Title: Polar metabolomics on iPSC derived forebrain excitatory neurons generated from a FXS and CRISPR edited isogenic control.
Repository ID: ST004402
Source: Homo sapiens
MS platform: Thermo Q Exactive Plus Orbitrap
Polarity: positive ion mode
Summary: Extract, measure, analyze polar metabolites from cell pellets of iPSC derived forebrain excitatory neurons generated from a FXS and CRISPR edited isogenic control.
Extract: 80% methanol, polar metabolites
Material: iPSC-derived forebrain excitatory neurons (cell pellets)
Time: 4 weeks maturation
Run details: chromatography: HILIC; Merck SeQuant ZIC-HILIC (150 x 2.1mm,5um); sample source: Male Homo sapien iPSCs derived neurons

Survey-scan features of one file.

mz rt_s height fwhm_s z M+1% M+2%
278.248 47 3.0e4 17 - - -
193.002 47 3.0e4 16 - - -
262.144 47 2.7e4 12 - - -
186.087 48 3.9e4 28 - - -
178.131 48 3.6e4 25 - - -
107.967 48 3.1e4 16 - - -
147.080 48 2.7e4 25 - - -
126.074 48 2.5e4 10 - - -
206.117 50 3.4e4 29 - - -
150.027 50 2.8e4 22 - - -
89.060 50 2.7e4 34 - - -
178.086 50 2.6e4 26 - - -
128.107 51 8.0e4 108 - - -
130.154 51 6.4e4 16 - - -
212.084 51 4.0e4 38 - - -
170.081 51 3.6e4 35 - - -
183.078 51 3.5e4 34 - - -
190.097 51 2.4e4 22 - - -
409.271 51 2.3e4 10 - - -
226.122 53 4.1e4 36 - - -
112.095 53 3.6e4 26 - - -
237.164 53 2.7e4 10 - - -
102.092 54 3.2e5 87 - - -
118.082 56 8.0e4 38 - - -
123.081 56 3.3e4 7 - - -
188.129 56 3.2e4 44 - - -
149.074 56 3.2e4 19 - - -
211.108 56 2.9e4 22 - - -
261.131 56 2.7e4 12 - - -
136.112 57 3.1e4 13 - - -
212.103 58 8.5e4 38 - - -
184.073 58 4.5e4 19 - - -
134.118 58 3.3e4 58 - - -
200.093 58 3.2e4 15 - - -
105.074 58 3.2e4 13 - - -
108.064 58 3.0e4 44 - - -
175.090 58 3.0e4 34 - - -
160.967 58 2.8e4 19 - - -
127.087 60 4.5e5 73 - - -
174.055 60 3.3e4 35 - - -
211.144 60 2.8e4 20 - - -
173.092 60 2.6e4 19 - - -
145.076 60 2.6e4 9 - - -
208.144 60 2.6e4 12 - - -
144.138 61 4.1e4 99 - - -
297.220 61 3.3e4 20 - - -
277.095 61 3.2e4 19 - - -
157.989 61 3.0e4 53 - - -
177.033 61 2.9e4 15 - - -
129.139 61 2.7e4 12 - - -
159.157 63 3.9e4 35 - - -
191.085 63 3.9e4 55 - - -
199.152 63 3.8e4 67 - - -
200.128 63 3.5e4 19 - - -
198.124 63 3.3e4 50 - - -
168.946 63 3.2e4 44 - - -
194.104 63 3.2e4 45 - - -
193.122 63 3.1e4 26 - - -
95.086 63 3.0e4 25 - - -
128.082 64 1.6e5 109 - - -
214.108 64 4.3e4 80 - - -
100.087 64 4.1e4 71 - - -
153.113 64 4.0e4 51 - - -
236.128 64 3.6e4 16 - - -
160.076 64 2.7e4 9 - - -
116.062 64 2.6e4 17 - - -
141.085 64 2.6e4 6 - - -
136.051 64 2.4e4 9 - - -
114.128 66 1.6e5 115 - - -
164.067 66 4.4e4 95 - - -
152.107 66 3.3e4 16 - - -
208.170 66 3.1e4 29 - - -
85.040 67 3.5e4 16 - - -
210.124 67 3.0e4 13 - - -
206.067 69 3.4e4 19 - - -
84.064 69 3.0e4 22 - - -
164.118 69 2.6e4 28 - - -
82.066 70 4.1e4 98 - - -
184.133 70 2.7e4 15 - - -
133.064 70 2.3e4 13 - - -
154.097 72 1.7e5 111 - - -
174.149 72 1.2e5 6 - - -
118.091 72 8.0e4 35 - - -
209.201 72 3.9e4 26 - - -
135.080 72 3.8e4 83 - - -
164.071 72 2.8e4 7 - - -
140.082 73 3.4e5 111 - - -
134.071 73 2.3e5 111 - - -
85.077 73 2.3e5 111 - - -
141.102 73 1.3e5 109 - - -
121.076 73 1.1e5 109 - - -
212.103 73 7.8e4 42 - - -
163.087 73 5.0e4 85 - - -
208.023 73 4.7e4 34 - - -
162.066 73 4.7e4 35 - - -
157.046 73 4.0e4 58 - - -
550.628 73 3.9e4 60 - - -
191.085 73 3.7e4 35 - - -
187.144 73 3.7e4 57 - - -
225.123 73 3.4e4 39 - - -
152.118 73 3.4e4 22 - - -
238.144 73 3.4e4 12 - - -
160.087 73 3.2e4 9 - - -
154.050 73 3.0e4 26 - - -
198.149 74 2.8e5 90 - - -
188.129 74 3.6e4 12 - - -
178.035 76 3.4e4 32 - - -
180.088 77 4.0e4 50 - - -
111.044 77 3.3e4 36 - - -
118.082 79 8.3e4 42 - - -
112.040 79 5.4e4 96 - - -
184.073 79 4.9e4 23 - - -
187.098 79 4.8e4 63 - - -
182.129 79 4.4e4 16 - - -
196.108 79 4.1e4 15 - - -
296.051 79 4.0e4 50 - - -
144.077 79 3.7e4 39 - - -
185.092 79 3.4e4 31 - - -
203.093 79 3.3e4 25 - - -
126.078 79 3.1e4 12 - - -
165.066 79 2.9e4 42 - - -
152.107 80 4.0e4 32 - - -
178.116 80 3.9e4 58 - - -
234.149 80 3.7e4 32 - - -
133.097 80 3.2e4 55 - - -
159.121 80 2.9e4 12 - - -
207.124 82 3.6e4 64 - - -
125.071 83 3.6e5 45 - - -
148.087 83 2.3e5 109 - - -
155.154 83 2.0e5 105 - - -
99.092 83 1.3e5 112 - - -
166.098 83 1.3e5 111 - - -
139.087 83 1.2e5 111 - - -
214.144 83 1.0e5 64 - - -
118.091 83 8.8e4 28 - - -
106.065 83 4.3e4 93 - - -
193.002 83 2.9e4 18 - - -
332.185 83 2.7e4 9 - - -
127.087 85 4.6e5 38 1 8 -
146.118 85 1.1e5 63 - - -
277.095 85 4.7e4 26 - - -
223.119 85 4.1e4 32 - - -
164.071 85 3.5e4 25 - - -
274.910 85 3.2e4 39 - - -
128.144 85 3.2e4 34 - - -
149.082 86 2.0e5 111 - - -
215.158 86 3.4e4 39 - - -
189.123 86 3.0e4 60 - - -
214.984 86 2.9e4 16 - - -
179.119 86 2.6e4 13 - - -
120.102 88 2.0e5 108 - - -
164.118 88 3.2e4 16 - - -
208.144 88 2.6e4 29 - - -
149.096 89 4.0e4 48 - - -
206.067 89 3.5e4 26 - - -
158.986 89 3.1e4 19 - - -
118.100 89 2.7e4 18 - - -
140.093 89 2.4e4 16 - - -
178.114 91 5.3e4 83 - - -
178.131 91 4.6e4 29 - - -
163.075 91 4.4e4 22 - - -
84.064 91 3.5e4 22 - - -
209.201 91 3.4e4 10 - - -
137.090 91 3.3e4 55 - - -
74.095 91 3.3e4 38 - - -
112.095 92 3.5e4 35 - - -
126.066 93 2.5e5 109 - - -
337.296 93 5.0e4 39 - - -
238.180 93 3.4e4 15 - - -
193.002 93 3.3e4 12 - - -
101.060 93 3.1e4 45 - - -
207.113 93 3.0e4 12 - - -
200.128 93 3.0e4 26 - - -
113.071 95 3.9e5 109 - - -
136.087 95 3.5e5 111 - - -
137.082 95 2.4e5 111 - - -
138.066 95 2.0e5 111 - - -
125.082 95 1.8e5 111 - - -
145.097 95 9.3e4 115 - - -
438.379 95 3.6e4 13 - - -
149.074 95 3.4e4 32 - - -
71.061 95 3.4e4 66 - - -
146.071 95 3.0e4 16 - - -
180.149 95 2.7e4 16 - - -
74.072 95 2.5e4 12 - - -
129.139 95 2.4e4 15 - - -
152.082 96 2.0e5 109 - - -
95.086 96 4.0e4 15 - - -
188.129 96 3.5e4 25 - - -
200.093 96 2.6e4 18 - - -
206.154 98 2.1e5 42 1 16 -
162.103 98 7.0e4 71 - - -
168.946 98 4.0e4 29 - - -
164.107 98 3.8e4 70 - - -
180.129 99 5.3e4 87 - - -
222.149 99 3.9e4 45 - - -
154.061 99 3.8e4 95 - - -
190.134 99 3.1e4 13 - - -
175.090 99 2.7e4 19 - - -
138.103 101 1.2e5 111 - - -
164.093 101 1.1e5 111 - - -
125.090 101 4.3e4 67 - - -
122.081 101 4.1e4 99 - - -
178.086 101 4.0e4 16 - - -
226.122 101 3.4e4 15 - - -
148.076 101 2.3e4 9 - - -
225.131 102 9.9e4 80 - - -
164.930 102 5.1e4 35 - - -
85.040 102 3.9e4 32 - - -
194.137 102 3.8e4 48 - - -
142.061 102 3.5e4 69 - - -
152.093 104 3.3e4 18 - - -
127.062 104 2.8e4 16 - - -
182.190 105 6.8e4 26 - - -
192.088 105 4.7e4 83 - - -
157.170 105 4.5e4 87 - - -
196.133 105 4.1e4 55 - - -
177.139 105 3.9e4 79 - - -
160.076 105 3.5e4 35 - - -
134.118 105 2.9e4 13 - - -
156.113 105 2.6e4 9 - - -
118.091 107 7.6e4 15 - - -
173.082 107 4.4e4 71 - - -
232.119 107 3.7e4 19 - - -
192.102 107 3.6e4 53 - - -
199.217 108 9.8e4 16 - - -
577.519 109 3.4e5 9 - - -
339.289 109 2.4e5 7 - - -
222.116 109 2.0e5 13 - - -
862.557 109 1.9e5 7 - - -
864.573 109 1.5e5 9 - - -
361.273 109 1.1e5 6 - - -
337.273 109 7.5e4 7 - - -
212.085 109 6.9e4 12 - - -
210.197 109 6.5e4 41 - - -
212.087 109 6.3e4 6 - - -
532.355 111 4.7e5 11 1 40 -
762.528 111 4.5e5 7 1 38 34
625.519 111 3.9e5 7 1 56 -
887.563 111 3.8e5 7 1 77 -
902.574 111 2.3e5 7 1 60 -
810.528 111 2.1e5 7 1 48 -
890.588 111 1.9e5 6 - - -
836.544 111 1.9e5 9 1 66 -
655.566 111 1.8e5 7 - - -
866.590 111 1.7e5 9 1 54 -
886.556 111 1.3e5 6 - - -
786.528 111 1.2e5 6 - - -
605.550 111 1.0e5 7 - - -
860.541 111 8.4e4 7 - - -
475.297 111 7.6e4 6 - - -
788.544 112 5.0e5 9 1 42 -
736.543 112 4.0e5 7 1 53 -
629.550 112 3.9e5 9 1 43 -
487.297 112 3.4e5 10 1 30 -
735.524 112 2.0e5 4 - - -
75.609 112 2.0e5 9 - - -
87.399 112 1.8e5 9 - - -
599.503 112 1.7e5 9 - - -
776.559 112 1.5e5 9 1 53 -
86.951 112 1.4e5 11 - - -
653.551 112 1.3e5 6 - - -
603.535 112 1.0e5 9 - - -
580.493 112 9.6e4 6 - - -
546.524 112 9.4e4 9 - - -
818.567 112 8.9e4 9 - - -
885.548 112 8.4e4 7 - - -
73.717 114 5.1e5 7 - - -
740.522 114 3.6e5 10 1 40 -
430.380 114 3.5e5 9 1 40 -
269.226 114 3.5e5 19 - - -
780.588 114 3.4e5 13 1 49 -
716.522 114 3.1e5 11 1 42 -
566.551 114 3.1e5 7 1 38 -
531.441 114 2.7e5 9 1 44 -
537.536 114 2.7e5 9 1 36 -
549.451 114 2.6e5 9 1 46 -
702.542 114 2.5e5 11 - - -
742.537 114 2.2e5 13 1 53 -
493.389 114 2.2e5 7 - - -
73.828 114 2.1e5 9 - - -
429.372 114 2.1e5 11 - - -
563.467 114 1.5e5 6 - - -
607.390 114 1.3e5 7 - - -
628.195 114 1.3e5 7 - - -
601.519 114 1.1e5 6 - - -
702.213 114 1.1e5 6 - - -
85.394 114 1.1e5 9 - - -
73.716 114 1.0e5 7 - - -
554.176 114 8.2e4 6 - - -
832.584 115 3.2e5 13 1 51 -
81.730 115 2.7e5 10 - - -
728.558 115 2.6e5 20 - - -
794.605 115 2.5e5 11 1 43 -
860.615 115 2.2e5 10 1 64 -
654.332 115 2.1e5 9 - - -
565.566 115 1.6e5 7 - - -
846.651 115 1.4e5 6 - - -
371.101 115 1.3e5 7 - - -
770.603 115 1.3e5 9 - - -
447.347 115 1.3e5 7 - - -
796.620 115 1.2e5 11 - - -
637.305 115 1.1e5 9 - - -
904.692 115 1.0e5 13 - - -
369.351 117 4.4e5 11 1 34 -
87.400 117 4.2e5 11 - - -
86.952 117 3.4e5 10 - - -
744.589 117 3.4e5 18 1 53 -
742.574 117 3.2e5 17 1 55 -
766.574 117 2.9e5 13 1 54 -
384.772 117 2.4e5 13 - - -
90.066 117 2.4e5 11 - - -
87.511 117 2.0e5 11 - - -
862.630 117 1.9e5 9 - - -
419.315 117 1.5e5 7 - - -
338.341 117 1.5e5 7 - - -
87.063 117 1.5e5 10 - - -
864.646 117 1.3e5 6 - - -
90.178 117 1.1e5 9 - - -
89.954 117 9.6e4 7 - - -
466.175 118 5.1e5 9 - - -
772.585 118 5.1e5 13 1 53 -
81.506 118 4.3e5 11 - - -
774.599 118 3.7e5 17 1 41 -
430.243 118 3.7e5 10 - - -
720.552 118 3.6e5 21 - - -
256.850 118 2.9e5 10 3 45 -
125.000 118 2.9e5 20 - - -
84.397 118 2.9e5 14 - - -
81.393 118 2.5e5 11 - - -
226.180 118 2.4e5 7 - - -
431.178 118 2.3e5 11 - - -
81.171 118 2.2e5 10 - - -
87.176 118 2.0e5 13 - - -
399.250 118 1.8e5 10 - - -
78.504 118 1.7e5 16 - - -
792.590 118 1.6e5 10 - - -
84.284 118 1.6e5 18 - - -
84.732 118 1.5e5 11 - - -
702.507 118 1.5e5 7 - - -
87.624 118 1.3e5 14 - - -
740.558 118 1.1e5 6 - - -
84.061 118 1.0e5 6 - - -
87.287 118 9.7e4 6 - - -
804.552 118 9.6e4 9 - - -
190.144 118 9.4e4 6 - - -
491.189 119 4.1e5 10 - - -
114.092 119 4.1e5 9 - - -
383.279 119 4.0e5 13 - - -
532.384 119 3.6e5 10 - - -
293.191 119 3.3e5 9 - - -
452.249 119 2.5e5 9 - - -
718.573 119 2.4e5 21 - - -
221.117 119 2.3e5 11 - - -
678.506 119 1.8e5 13 - - -
352.321 119 1.6e5 6 - - -
341.174 119 1.5e5 9 - - -
494.370 119 1.4e5 6 - - -
81.070 119 1.2e5 17 - - -
576.411 119 1.1e5 6 - - -
406.243 119 1.1e5 7 - - -
427.305 119 1.1e5 6 - - -
330.227 121 5.0e5 10 - - -
113.060 121 4.8e5 20 - - -
249.112 121 3.7e5 11 - - -
123.117 121 3.5e5 14 - - -
84.508 121 3.4e5 10 - - -
227.128 121 3.4e5 16 - - -
362.217 121 3.1e5 13 - - -
295.227 121 3.0e5 10 - - -
291.253 121 2.9e5 10 - - -
297.242 121 2.7e5 16 - - -
359.164 121 2.3e5 9 - - -
371.198 121 2.2e5 6 - - -
253.180 121 2.1e5 13 - - -
237.185 121 2.1e5 7 - - -
436.254 121 2.1e5 7 - - -
357.169 121 2.1e5 9 - - -
255.195 121 1.9e5 7 - - -
85.065 121 1.8e5 21 - - -
313.237 121 1.7e5 9 - - -
325.201 121 1.6e5 9 - - -
95.050 121 1.5e5 10 - - -
386.254 121 1.5e5 6 - - -
308.279 121 1.5e5 9 - - -
235.133 121 1.4e5 17 - - -
279.232 121 1.3e5 10 - - -
420.259 121 1.3e5 7 - - -
760.643 121 1.1e5 9 - - -
400.233 122 4.6e5 9 - - -
109.101 122 4.4e5 26 - - -
111.081 122 4.3e5 24 - - -
95.086 122 4.2e5 26 - - -
318.191 122 4.0e5 10 - - -
137.096 122 3.4e5 24 - - -
99.044 122 3.3e5 21 - - -
121.101 122 3.2e5 26 - - -
119.086 122 3.0e5 26 - - -
376.233 122 2.9e5 9 - - -
747.608 122 2.8e5 21 - - -
